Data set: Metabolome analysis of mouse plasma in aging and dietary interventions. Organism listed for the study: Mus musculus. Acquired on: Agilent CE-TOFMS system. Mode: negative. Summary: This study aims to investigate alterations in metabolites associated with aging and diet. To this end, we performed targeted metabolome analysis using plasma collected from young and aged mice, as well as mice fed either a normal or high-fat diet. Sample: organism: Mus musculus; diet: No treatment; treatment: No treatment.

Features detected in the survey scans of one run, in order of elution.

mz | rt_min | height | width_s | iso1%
103.006 | 12.52 | 2.1e3 | 14 | -
294.982 | 12.53 | 1.9e3 | 7 | -
120.398 | 12.54 | 4.4e3 | 11 | -
60.747 | 12.54 | 2.8e3 | 7 | -
121.665 | 12.56 | 1.6e3 | 3 | -
150.050 | 12.56 | 1.5e3 | 6 | -
144.992 | 12.57 | 3.2e3 | 148 | -
61.365 | 12.58 | 1.8e3 | 5 | -
58.786 | 12.59 | 4.1e3 | 7 | -
96.975 | 12.59 | 1.9e3 | 28 | -
60.828 | 12.60 | 2.8e3 | 9 | -
61.173 | 12.61 | 2.4e3 | 6 | -
121.216 | 12.61 | 2.3e3 | 4 | -
106.022 | 12.61 | 1.7e3 | 13 | -
61.720 | 12.61 | 1.5e3 | 7 | -
60.131 | 12.62 | 8.4e3 | 7 | -
60.168 | 12.62 | 6.7e3 | 12 | -
120.794 | 12.63 | 2.8e3 | 5 | -
294.983 | 12.64 | 2.1e3 | 15 | -
59.984 | 12.66 | 1.4e4 | 6 | -
60.923 | 12.66 | 2.5e3 | 7 | -
119.964 | 12.67 | 6.7e3 | 9 | -
60.208 | 12.67 | 6.1e3 | 6 | -
60.427 | 12.67 | 4.7e3 | 3 | -
60.493 | 12.67 | 4.0e3 | 7 | -
122.033 | 12.67 | 2.9e3 | 9 | -
118.960 | 12.68 | 1.7e3 | 9 | -
92.617 | 12.68 | 1.5e3 | 5 | -
59.744 | 12.70 | 1.1e4 | 3 | -
120.871 | 12.70 | 2.7e3 | 5 | -
61.278 | 12.70 | 2.1e3 | 8 | -
123.991 | 12.70 | 2.0e3 | 18 | -
121.473 | 12.71 | 1.7e3 | 12 | -
137.045 | 12.71 | 1.7e3 | 39 | -
94.989 | 12.71 | 1.7e3 | 5 | -
121.562 | 12.71 | 1.5e3 | 9 | -
60.186 | 12.73 | 6.8e3 | 21 | -
92.360 | 12.74 | 2.6e3 | 8 | -
61.265 | 12.74 | 2.1e3 | 5 | -
60.547 | 12.76 | 3.7e3 | 5 | -
120.532 | 12.76 | 3.7e3 | 5 | -
92.271 | 12.76 | 3.4e3 | 5 | -
58.586 | 12.76 | 3.2e3 | 6 | -
92.149 | 12.77 | 9.8e3 | 8 | -
120.175 | 12.78 | 7.1e3 | 8 | -
60.457 | 12.78 | 4.2e3 | 9 | -
60.656 | 12.78 | 3.3e3 | 5 | -
92.316 | 12.78 | 3.0e3 | 4 | -
118.276 | 12.79 | 1.9e3 | 5 | -
58.613 | 12.80 | 3.6e3 | 7 | -
61.091 | 12.80 | 3.0e3 | 7 | -
294.977 | 12.80 | 2.3e3 | 7 | -
60.783 | 12.81 | 2.8e3 | 5 | -
119.569 | 12.82 | 1.5e4 | 4 | -
89.998 | 12.82 | 4.8e3 | 96 | -
58.742 | 12.82 | 4.0e3 | 7 | -
91.036 | 12.84 | 1.7e3 | 11 | -
61.574 | 12.84 | 1.7e3 | 5 | -
60.294 | 12.86 | 5.2e3 | 6 | -
92.215 | 12.86 | 4.4e3 | 18 | -
124.037 | 12.86 | 2.1e3 | 21 | -
106.020 | 12.86 | 1.7e3 | 27 | -
118.745 | 12.86 | 1.6e3 | 6 | -
119.614 | 12.87 | 1.3e4 | 5 | -
119.715 | 12.87 | 1.1e4 | 5 | -
60.493 | 12.87 | 4.0e3 | 5 | -
118.630 | 12.87 | 1.6e3 | 5 | -
60.168 | 12.88 | 6.6e3 | 11 | -
94.989 | 12.88 | 1.9e3 | 5 | -
120.621 | 12.89 | 3.2e3 | 5 | -
294.977 | 12.89 | 2.2e3 | 9 | -
123.991 | 12.89 | 1.7e3 | 17 | -
61.721 | 12.89 | 1.5e3 | 6 | -
92.144 | 12.90 | 1.1e4 | 7 | -
118.700 | 12.91 | 1.8e3 | 9 | -
119.843 | 12.92 | 8.5e3 | 3 | -
150.045 | 12.92 | 1.6e3 | 110 | -
61.091 | 12.94 | 3.2e3 | 9 | -
120.993 | 12.94 | 2.3e3 | 7 | -
124.041 | 12.96 | 1.9e3 | 4 | -
60.090 | 12.97 | 1.0e4 | 24 | -
60.168 | 12.97 | 6.8e3 | 9 | -
60.186 | 12.97 | 6.4e3 | 10 | -
60.325 | 12.97 | 5.1e3 | 6 | -
120.302 | 12.97 | 5.1e3 | 6 | -
120.615 | 12.97 | 3.2e3 | 6 | -
96.975 | 12.97 | 1.9e3 | 11 | -
118.472 | 12.97 | 1.8e3 | 7 | -
137.045 | 12.98 | 1.8e3 | 75 | -
118.567 | 12.99 | 1.9e3 | 4 | -
118.935 | 12.99 | 1.6e3 | 5 | -
118.745 | 12.99 | 1.6e3 | 8 | -
121.165 | 13.00 | 2.5e3 | 3 | -
118.966 | 13.00 | 1.6e3 | 7 | -
60.357 | 13.01 | 4.8e3 | 5 | -
58.969 | 13.01 | 4.0e3 | 6 | -
77.023 | 13.01 | 1.6e3 | 11 | -
58.831 | 13.02 | 4.0e3 | 6 | -
60.502 | 13.02 | 3.7e3 | 5 | -
121.216 | 13.02 | 2.1e3 | 5 | -
61.565 | 13.02 | 1.7e3 | 9 | -
118.770 | 13.02 | 1.6e3 | 13 | -
61.410 | 13.03 | 1.8e3 | 5 | -
294.982 | 13.06 | 2.1e3 | 7 | -
121.408 | 13.06 | 1.9e3 | 7 | -
61.374 | 13.06 | 1.9e3 | 6 | -
59.984 | 13.07 | 1.5e4 | 12 | -
92.215 | 13.07 | 4.2e3 | 33 | -
92.584 | 13.07 | 1.6e3 | 6 | -
119.518 | 13.08 | 1.7e4 | 5 | -
121.254 | 13.08 | 2.1e3 | 4 | -
121.492 | 13.08 | 1.8e3 | 8 | -
124.037 | 13.08 | 1.7e3 | 5 | -
73.030 | 13.08 | 1.5e3 | 129 | -
58.939 | 13.09 | 4.5e3 | 5 | -
60.756 | 13.11 | 2.7e3 | 7 | -
120.192 | 13.13 | 7.2e3 | 7 | -
94.991 | 13.15 | 1.9e3 | 23 | -
60.122 | 13.16 | 8.1e3 | 5 | -
58.866 | 13.16 | 4.0e3 | 5 | -
118.643 | 13.16 | 1.7e3 | 5 | -
58.733 | 13.17 | 3.8e3 | 7 | -
120.692 | 13.17 | 2.9e3 | 6 | -
60.928 | 13.17 | 2.3e3 | 5 | -
61.584 | 13.17 | 1.7e3 | 9 | -
59.980 | 13.18 | 1.5e4 | 5 | -
120.245 | 13.18 | 5.6e3 | 7 | -
60.619 | 13.18 | 3.5e3 | 5 | -
121.421 | 13.18 | 1.8e3 | 5 | -
60.429 | 13.19 | 4.1e3 | 8 | -
61.091 | 13.19 | 3.0e3 | 22 | -
394.980 | 13.19 | 1.5e3 | 51 | -
118.466 | 13.20 | 1.8e3 | 3 | -
120.902 | 13.21 | 2.4e3 | 7 | -
121.735 | 13.21 | 1.6e3 | 6 | -
59.870 | 13.22 | 8.0e3 | 7 | -
58.934 | 13.22 | 4.3e3 | 5 | -
119.836 | 13.23 | 8.2e3 | 7 | -
61.114 | 13.23 | 2.6e3 | 5 | -
60.204 | 13.25 | 6.4e3 | 15 | -
61.219 | 13.25 | 2.2e3 | 7 | -
59.717 | 13.26 | 1.2e4 | 5 | -
60.090 | 13.26 | 1.0e4 | 15 | -
58.813 | 13.26 | 4.3e3 | 8 | -
96.975 | 13.26 | 2.1e3 | 17 | -
155.001 | 13.26 | 1.7e3 | 32 | -
121.690 | 13.26 | 1.5e3 | 5 | -
92.144 | 13.27 | 1.1e4 | 7 | -
60.168 | 13.27 | 6.7e3 | 12 | -
58.848 | 13.27 | 4.0e3 | 7 | -
60.122 | 13.28 | 8.2e3 | 10 | -
119.531 | 13.29 | 1.6e4 | 8 | -
92.243 | 13.29 | 3.5e3 | 6 | -
121.305 | 13.29 | 2.0e3 | 4 | -
60.275 | 13.30 | 5.5e3 | 4 | -
118.655 | 13.30 | 1.7e3 | 6 | -
61.702 | 13.30 | 1.5e3 | 5 | -
120.889 | 13.32 | 2.6e3 | 7 | -
62.029 | 13.32 | 2.4e3 | 7 | -
60.366 | 13.33 | 4.5e3 | 3 | -
103.006 | 13.33 | 2.2e3 | 136 | -
106.019 | 13.33 | 1.5e3 | 5 | -
92.527 | 13.35 | 1.9e3 | 5 | -
60.114 | 13.36 | 8.2e3 | 7 | -
120.175 | 13.36 | 7.7e3 | 8 | -
58.943 | 13.36 | 4.3e3 | 9 | -
60.792 | 13.36 | 2.8e3 | 13 | -
61.114 | 13.36 | 2.7e3 | 9 | -
121.588 | 13.36 | 1.8e3 | 6 | -
61.584 | 13.36 | 1.5e3 | 6 | -
96.975 | 13.37 | 2.0e3 | 4 | -
121.562 | 13.37 | 1.7e3 | 6 | -
61.164 | 13.38 | 2.4e3 | 6 | -
294.983 | 13.39 | 2.3e3 | 17 | -
118.897 | 13.39 | 1.6e3 | 7 | -
124.995 | 13.39 | 1.5e3 | 3 | -
60.339 | 13.40 | 5.0e3 | 6 | -
60.357 | 13.40 | 4.7e3 | 7 | -
92.617 | 13.40 | 1.5e3 | 4 | -
91.005 | 13.41 | 4.5e3 | 109 | -
91.035 | 13.41 | 2.4e3 | 7 | -
61.192 | 13.41 | 2.3e3 | 9 | -
118.213 | 13.41 | 1.9e3 | 5 | -
118.573 | 13.42 | 1.8e3 | 3 | -
118.929 | 13.42 | 1.8e3 | 9 | -
118.966 | 13.42 | 1.8e3 | 5 | -
60.566 | 13.43 | 3.4e3 | 6 | -
61.483 | 13.43 | 1.7e3 | 7 | -
61.447 | 13.46 | 1.9e3 | 7 | -
106.019 | 13.46 | 1.8e3 | 7 | -
119.518 | 13.47 | 1.7e4 | 4 | -
60.484 | 13.47 | 4.0e3 | 5 | -
60.647 | 13.47 | 3.3e3 | 11 | -
61.520 | 13.49 | 1.7e3 | 5 | -
59.984 | 13.50 | 1.5e4 | 10 | -
96.971 | 13.50 | 1.9e3 | 6 | -
118.890 | 13.51 | 1.6e3 | 3 | -
60.253 | 13.52 | 5.8e3 | 4 | -
121.601 | 13.52 | 1.6e3 | 5 | -
155.001 | 13.54 | 2.0e3 | 15 | -
